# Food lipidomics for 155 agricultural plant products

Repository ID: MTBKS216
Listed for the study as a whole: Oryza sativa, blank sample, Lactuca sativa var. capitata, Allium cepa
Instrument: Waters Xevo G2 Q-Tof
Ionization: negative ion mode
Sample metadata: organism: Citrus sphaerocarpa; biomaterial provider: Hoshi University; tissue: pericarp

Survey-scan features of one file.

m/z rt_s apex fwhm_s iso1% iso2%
279.909 56 4.4e2 3 - -
182.835 56 1.4e2 3 - -
158.976 56 1.3e2 3 - -
129.020 57 1.3e2 2 - -
177.914 57 2.2e2 1 - -
219.847 57 1.6e2 4 - -
173.008 57 5.5e2 2 - -
183.947 57 3.3e2 2 - -
239.063 57 1.3e2 3 - -
221.843 57 3.6e2 3 - -
144.883 58 2.5e2 5 - -
109.042 58 4.3e2 2 - -
265.145 58 3.2e2 4 - -
137.008 58 1.3e2 6 - -
417.226 59 4.2e2 9 - -
197.810 59 1.5e2 7 - -
221.902 60 1.8e2 4 - -
158.977 61 2.6e2 4 - -
100.933 63 5.1e2 5 - -
279.908 63 3.5e2 4 - -
219.841 63 1.8e2 6 - -
299.155 63 3.9e2 7 - -
385.077 63 3.8e2 5 - -
109.039 63 3.0e2 5 - -
173.009 63 3.0e2 6 - -
322.712 64 3.6e2 5 - -
235.917 64 1.8e2 2 - -
318.722 64 1.4e2 7 - -
142.880 65 1.3e2 6 - -
155.949 66 3.0e2 3 - -
232.990 66 1.7e2 3 - -
144.924 66 1.4e2 2 - -
139.957 67 1.3e2 1 - -
197.805 67 2.3e2 3 - -
158.978 67 2.0e2 2 - -
324.713 67 1.8e2 4 - -
155.953 68 2.6e2 2 - -
119.028 68 1.6e2 3 - -
158.971 68 2.3e2 2 - -
389.957 68 2.6e2 3 - -
